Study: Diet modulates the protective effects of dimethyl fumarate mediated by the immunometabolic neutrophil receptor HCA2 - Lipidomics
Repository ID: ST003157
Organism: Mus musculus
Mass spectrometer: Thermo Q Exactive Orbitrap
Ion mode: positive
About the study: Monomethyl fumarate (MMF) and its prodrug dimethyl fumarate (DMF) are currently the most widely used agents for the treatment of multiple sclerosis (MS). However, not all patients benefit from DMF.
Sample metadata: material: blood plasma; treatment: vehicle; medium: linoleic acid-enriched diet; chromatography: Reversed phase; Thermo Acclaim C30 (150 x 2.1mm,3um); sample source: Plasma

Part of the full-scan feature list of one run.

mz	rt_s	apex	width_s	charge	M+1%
2469.807	702	4.4e6	11	1	112
2089.013	702	4.3e6	14	-	-
2449.792	702	4.0e6	14	-	-
1579.145	702	3.8e6	20	-	-
752.560	702	3.8e6	13	-	-
1670.707	702	3.4e6	18	1	159
1613.691	702	3.2e6	24	-	-
2076.010	702	3.1e6	14	2	151
2041.511	702	3.1e6	14	-	-
2451.798	702	3.1e6	18	1	101
2481.813	702	3.1e6	20	1	237
2089.514	702	3.0e6	18	-	-
2451.302	702	3.0e6	18	1	117
2438.292	702	2.9e6	14	-	-
2051.496	702	2.7e6	18	2	173
2046.005	702	2.7e6	14	1	81
2438.796	702	2.5e6	18	-	-
2444.794	702	2.5e6	14	1	97
1264.401	702	2.5e6	20	2	143
2033.000	702	2.5e6	18	1	112
2029.996	702	2.3e6	14	1	124
2059.005	702	2.2e6	17	-	-
1682.705	702	1.6e6	24	-	-
1612.686	702	1.6e6	24	-	-
2038.486	702	1.5e6	18	2	161
2434.287	702	1.5e6	14	2	166
2057.006	702	1.4e6	14	1	154
2018.481	702	1.4e6	14	2	197
2073.994	702	1.1e6	24	-	-
1646.707	706	5.2e6	24	1	160
1252.403	706	4.2e6	20	2	155
1658.209	706	3.8e6	30	2	170
2041.011	706	3.1e6	12	-	-
2045.501	706	2.5e6	14	1	97
1633.700	706	2.0e6	30	2	194
2030.486	706	1.8e6	14	2	153
2057.501	706	1.7e6	17	2	126
2022.000	706	1.7e6	23	-	-
1652.702	706	1.6e6	18	-	-
1664.698	706	1.2e6	27	-	-
776.560	710	1.5e7	10	1	47
1608.194	710	5.0e6	21	1	86
797.656	710	2.9e6	14	1	49
1590.168	710	2.7e6	10	-	-
1639.700	710	2.0e6	17	1	98
1627.699	710	2.0e6	20	1	110
847.098	710	1.7e6	14	-	-
2100.011	710	1.7e6	17	-	-
2087.003	710	1.6e6	24	-	-
1640.196	710	1.6e6	24	2	122
1630.208	710	1.4e6	24	-	-
1692.702	710	1.4e6	24	1	94
635.541	710	1.3e6	10	-	-
1622.702	710	1.0e6	24	-	-
794.607	713	1.3e7	33	1	56
796.583	713	8.4e6	37	1	42
1240.402	713	5.6e6	21	2	136
1532.202	713	3.7e6	17	1	100
1714.194	713	3.5e6	13	-	-
1227.897	713	2.9e6	24	2	76
1614.224	713	2.7e6	24	-	-
791.613	713	2.6e6	27	-	-
1614.699	713	1.7e6	27	-	-
1716.202	713	1.7e6	16	-	-
1681.205	713	1.7e6	17	1	70
1668.191	713	1.5e6	27	-	-
1607.212	713	1.5e6	17	-	-
1286.900	713	1.3e6	10	-	-
1739.195	713	1.2e6	21	-	-
1261.892	713	1.1e6	13	-	-
1687.184	713	1.0e6	30	-	-
1619.181	713	9.8e5	13	-	-
1558.217	716	6.4e6	16	1	93
1554.183	716	1.8e6	16	1	94
1274.899	716	1.7e6	20	2	103
1207.398	716	1.6e6	13	2	127
1221.397	716	1.4e6	20	-	-
1689.183	716	1.3e6	16	1	76
927.588	716	1.1e6	22	-	-
1655.199	716	1.1e6	13	-	-
864.574	716	1.0e6	19	-	-
1194.390	716	1.0e6	13	2	152
1600.695	716	8.8e5	16	-	-
1308.391	716	7.0e5	15	2	135
742.573	719	5.0e6	26	1	46
1580.199	719	4.0e6	13	1	100
1637.232	719	3.3e6	30	-	-
1214.892	719	1.2e6	26	-	-
1234.904	719	1.1e6	13	-	-
1215.392	719	8.3e5	19	-	-
1246.404	719	7.9e5	13	2	149
902.586	723	1.5e7	22	1	59
850.571	723	3.7e6	30	1	47
970.574	723	2.1e6	22	1	56
833.585	723	1.6e6	29	-	-
771.639	723	1.6e6	16	-	-
919.575	723	1.4e6	22	-	-
916.601	723	1.2e6	22	1	52
1468.892	723	1.2e6	9	-	-
892.558	723	1.1e6	19	1	77
821.589	723	7.6e5	13	-	-
834.515	723	7.1e5	13	-	-
846.598	726	1.3e7	20	1	52
1375.076	726	3.9e6	16	1	83
876.570	726	3.0e6	25	1	45
523.473	726	1.7e6	16	1	32
914.585	726	1.6e6	19	1	51
1309.064	726	1.5e6	9	-	-
1038.560	726	1.0e6	20	1	46
1349.061	726	9.8e5	15	-	-
1106.551	726	5.9e5	16	-	-
1311.073	726	5.7e5	9	-	-
766.573	726	4.7e5	19	-	-
563.465	728	1.1e7	15	1	38
794.571	728	1.0e7	15	1	49
782.569	728	7.1e6	48	-	-
1401.091	728	4.0e6	23	1	85
653.551	728	2.4e6	12	-	-
1103.941	728	2.0e6	13	1	65
780.552	728	1.4e6	22	1	58
1606.179	728	1.2e6	10	-	-
677.533	728	9.6e5	13	-	-
676.529	728	8.5e5	13	-	-
1451.106	728	5.8e5	12	1	100
1351.067	728	4.1e5	13	-	-
549.488	732	1.2e7	16	1	38
1155.973	732	1.2e7	12	1	80
770.570	732	8.7e6	16	1	50
631.567	732	6.5e6	16	1	47
1129.958	732	5.9e6	12	1	79
639.497	732	5.8e6	12	1	41
629.551	732	3.1e6	29	1	44
832.582	732	2.8e6	26	-	-
908.624	732	2.3e6	12	1	49
913.577	732	1.7e6	12	-	-
1335.081	732	1.6e6	12	1	88
792.553	732	1.5e6	12	-	-
724.527	732	1.5e6	12	-	-
634.541	732	1.2e6	16	-	-
746.513	732	6.2e5	12	-	-
817.556	732	6.0e5	12	-	-
663.454	732	5.7e5	40	-	-
1425.090	732	5.4e5	12	1	116
856.581	732	4.8e5	19	-	-
773.590	732	3.2e5	12	-	-
665.512	736	1.7e7	13	1	42
822.637	736	1.0e7	17	1	55
778.576	736	8.6e6	13	1	50
702.544	736	6.9e6	16	1	43
584.526	736	5.7e6	16	1	39
958.690	736	5.7e6	17	1	66
660.557	736	4.7e6	17	1	37
844.619	736	2.7e6	13	1	53
643.531	736	2.0e6	13	-	-
637.556	736	1.9e6	13	-	-
806.568	736	1.4e6	39	1	46
339.289	736	1.2e6	25	-	-
792.589	736	9.1e5	13	-	-
849.614	736	5.4e5	22	-	-
1364.078	736	4.6e5	12	-	-
615.496	738	8.9e6	17	1	40
890.586	738	6.8e6	13	1	52
1389.092	738	3.7e6	10	1	81
928.601	738	3.2e6	21	1	52
728.560	738	2.5e6	21	1	51
771.609	738	2.3e6	17	-	-
800.557	738	2.1e6	25	1	56
1386.100	738	8.7e5	10	-	-
886.628	738	8.3e5	25	-	-
1503.146	738	7.2e5	13	-	-
1427.105	742	7.9e6	18	1	109
575.503	742	7.3e6	18	1	36
1634.208	742	7.0e6	14	1	114
610.541	742	5.4e6	18	1	63
1672.223	742	4.7e6	25	1	116
1638.247	742	3.7e6	14	1	93
605.550	742	3.6e6	18	1	44
1415.105	742	2.3e6	14	1	128
1660.224	742	2.0e6	22	1	95
1591.185	742	1.9e6	14	-	-
1630.218	742	1.8e6	15	1	103
1234.405	742	1.7e6	21	2	186
1478.125	742	1.5e6	17	1	40
1253.411	742	1.4e6	15	2	154
1453.118	742	1.3e6	10	-	-
1621.197	742	1.3e6	22	-	-
1770.295	742	1.1e6	10	-	-
1514.155	742	8.4e5	19	-	-
1540.170	742	6.8e5	31	1	85
866.656	742	6.5e5	29	-	-
1650.239	745	1.6e7	15	1	102
1646.206	745	1.2e7	19	1	103
1564.166	745	6.0e6	15	1	105
411.347	745	4.9e6	11	-	-
1608.230	745	4.6e6	15	1	118
838.715	745	1.4e6	18	-	-
774.543	745	1.4e6	15	-	-
984.706	745	1.3e6	18	1	84
1797.316	745	1.3e6	11	-	-
828.637	745	1.0e6	31	-	-
1583.187	745	9.2e5	21	-	-
1571.178	745	6.7e5	31	-	-
690.582	745	5.5e5	17	-	-
812.697	749	9.6e6	19	-	-
766.611	749	9.5e6	22	1	47
1240.904	749	4.0e6	19	-	-
2294.511	749	3.2e6	16	1	178
1197.981	749	2.8e6	16	1	90
1241.405	749	2.6e6	19	1	46
1464.894	749	1.9e6	16	1	114
1575.545	749	1.7e6	16	1	150
824.107	749	1.5e6	16	-	-
871.665	749	1.5e6	19	1	54
835.097	749	1.5e6	25	-	-
1279.822	749	1.2e6	22	-	-
1982.847	749	7.2e5	16	-	-
888.648	749	7.2e5	19	-	-
383.315	753	6.8e6	15	-	-
621.449	753	3.5e6	12	-	-
1418.089	753	3.4e6	16	-	-
1466.908	753	3.1e6	18	1	66
848.651	753	1.8e6	18	1	56
1228.905	753	1.7e6	15	2	127
1181.735	753	8.0e5	16	-	-
1564.050	753	7.8e5	15	-	-
807.635	757	1.7e7	14	-	-
862.631	757	1.5e7	14	1	50
852.572	757	2.4e6	11	1	55
704.560	757	1.5e6	14	-	-
1572.190	760	1.2e7	18	-	-
1622.206	760	1.1e7	10	1	96
1574.198	760	1.0e7	14	1	71
878.586	760	6.4e6	14	-	-
1403.104	760	4.9e6	10	-	-
1597.199	760	2.9e6	21	-	-
716.595	760	2.3e6	14	1	74
1546.179	760	1.5e6	23	-	-
1473.916	763	1.5e7	14	1	68
1590.224	763	3.6e6	17	-	-
1979.501	763	3.2e6	20	-	-
1584.218	763	2.7e6	23	-	-
2411.838	763	2.5e6	20	-	-
788.519	767	1.7e7	20	1	55
850.631	767	9.0e6	20	1	49
788.757	767	4.8e6	14	1	45
1989.508	767	3.5e6	11	1	89
788.845	767	3.1e6	30	-	-
1990.005	767	3.1e6	17	-	-
788.030	767	2.1e6	20	-	-
2363.830	771	1.7e7	14	1	199
2364.336	771	1.3e7	14	2	266
1970.026	771	9.5e6	14	2	181
1981.016	771	9.3e6	17	2	191
1603.691	771	7.5e6	14	1	48
1577.014	771	6.3e6	17	-	-
1576.441	771	5.5e6	20	1	116
2758.640	771	5.5e6	14	-	-
2769.631	771	5.3e6	17	-	-
2770.135	771	4.9e6	17	-	-
2367.844	771	4.6e6	14	-	-
1542.181	771	4.4e6	20	1	86
1516.169	771	4.3e6	14	1	105
2780.133	771	4.3e6	13	1	202
1577.057	771	4.1e6	27	-	-
728.560	771	3.9e6	17	-	-
2771.644	771	3.8e6	14	-	-
1614.243	771	3.6e6	23	1	91
394.051	771	2.9e6	17	2	44
394.301	771	2.7e6	17	-	-
2383.811	771	2.7e6	14	1	114
636.556	771	2.2e6	17	-	-
2401.831	771	1.9e6	20	-	-
2391.835	771	1.7e6	17	-	-
1547.178	771	1.4e6	20	1	136
270.609	771	1.2e6	14	-	-
270.538	771	1.1e6	14	-	-
265.366	771	9.0e5	14	-	-
2385.816	774	1.8e7	23	-	-
826.631	774	1.7e7	27	1	53
1587.212	774	8.2e6	23	2	189
2780.621	774	6.2e6	17	1	110
1558.175	774	5.1e6	12	1	84
754.572	774	4.2e6	23	1	51
2650.030	774	3.2e6	13	-	-
2124.610	774	2.9e6	20	-	-
265.199	774	2.0e6	20	-	-
265.255	774	1.6e6	17	-	-
265.310	774	1.4e6	17	-	-
265.143	774	9.9e5	13	-	-
1992.009	777	1.0e7	27	2	247
1193.411	777	7.5e6	27	2	136
2397.841	777	6.2e6	12	1	126
2398.334	777	6.0e6	12	1	150
770.570	777	5.9e6	12	1	40
2004.537	777	5.9e6	16	1	108
2421.816	777	2.6e6	20	-	-
2410.838	777	2.5e6	9	-	-
2394.827	777	2.4e6	16	-	-
1991.507	777	1.8e6	23	-	-
751.527	777	1.1e6	47	-	-
1204.402	780	1.5e7	19	2	155
2004.034	780	5.4e6	16	1	122
799.608	780	3.9e6	30	2	124
1632.203	780	3.3e6	13	2	217
2026.000	780	3.3e6	16	2	190
1215.931	780	3.0e6	16	2	148
1609.738	780	2.9e6	13	2	161
864.648	783	1.2e7	19	1	57
833.650	783	1.1e7	30	1	49
1666.196	783	5.8e6	16	1	130
1621.263	783	4.6e6	16	1	108
1238.398	783	4.2e6	13	2	130
826.572	783	3.9e6	37	1	59
811.100	783	3.7e6	19	-	-
626.536	783	2.7e6	13	-	-
2039.026	783	2.1e6	13	2	128
1645.215	783	1.6e6	13	2	133
1640.702	783	1.6e6	10	1	118
1272.392	783	1.3e6	13	2	167
1735.192	783	1.2e6	13	-	-
1250.426	783	1.1e6	20	-	-
849.655	783	7.2e5	17	-	-
1612.719	787	2.2e6	16	-	-
1251.407	787	1.5e6	17	1	108
1479.135	787	1.3e6	14	-	-
1613.236	787	1.0e6	26	-	-
847.663	787	8.1e5	17	-	-
1431.129	787	7.6e5	14	-	-
886.627	787	7.6e5	21	-	-
1679.707	787	7.2e5	14	-	-
1624.222	790	1.6e7	14	1	102
1217.913	790	6.7e6	17	1	40
1218.414	790	4.8e6	17	1	28
804.633	790	3.2e6	21	1	56
1592.246	790	3.1e6	14	-	-
764.641	790	3.0e6	18	1	46
1692.210	790	2.4e6	10	1	120
946.573	790	2.2e6	29	1	55
782.653	790	2.1e6	14	1	73
814.713	790	2.1e6	41	1	58
1648.214	790	2.0e6	18	1	91
1501.944	790	2.0e6	10	1	62
1482.904	790	1.7e6	14	1	70
1624.728	790	1.7e6	14	-	-
1595.252	790	1.7e6	14	1	81
895.577	790	1.6e6	27	-	-
602.587	790	1.5e6	14	-	-
1506.899	790	1.4e6	14	1	59
686.573	790	1.3e6	17	-	-
1429.120	790	1.3e6	17	-	-
785.592	790	1.1e6	60	-	-
1606.257	790	1.0e6	20	-	-
1674.236	790	9.7e5	14	-	-
1658.717	790	9.4e5	10	-	-
1014.562	790	8.7e5	37	1	51
813.119	790	8.6e5	14	-	-
1504.886	790	6.3e5	17	1	73
822.598	790	5.8e5	23	-	-
1319.896	790	5.3e5	14	-	-
822.635	794	1.0e7	21	1	60
1650.235	794	5.3e6	18	1	108
730.575	794	3.1e6	17	1	44
1230.418	794	2.6e6	14	2	122
1484.920	794	2.3e6	14	1	71
823.604	794	1.7e6	21	2	89
589.556	794	1.4e6	14	-	-
1618.260	794	1.2e6	32	-	-
1243.425	794	1.2e6	14	2	82
848.613	794	1.0e6	23	1	65
1264.413	794	1.0e6	14	2	99
1654.273	794	8.9e5	23	1	56
691.529	794	8.0e5	17	-	-
1500.938	794	7.0e5	14	-	-
815.532	794	5.0e5	20	-	-
869.562	794	4.5e5	19	-	-
1076.069	794	4.5e5	14	-	-
1398.150	797	1.1e7	16	1	87
807.636	797	1.1e7	16	1	49
860.614	797	1.0e7	19	1	56
1424.165	797	8.0e6	13	1	94
778.619	797	5.0e6	16	1	50
778.577	797	4.6e6	14	1	53
738.625	797	4.3e6	14	1	42
756.636	797	3.3e6	14	1	41
698.256	797	2.7e6	14	1	65
852.588	797	2.5e6	23	1	58
844.619	797	2.3e6	19	1	43
1566.225	797	1.6e6	10	-	-
576.571	797	1.1e6	13	1	57
832.582	797	9.8e5	29	-	-
1395.188	797	9.7e5	13	-	-
928.602	797	8.9e5	20	1	57
875.625	797	8.8e5	16	-	-
1448.167	797	7.6e5	13	-	-
990.705	797	7.1e5	10	-	-
777.540	797	7.1e5	13	-	-
800.558	797	6.4e5	10	-	-
873.684	797	5.6e5	16	-	-
637.558	797	5.2e5	16	-	-
881.595	797	5.1e5	16	-	-
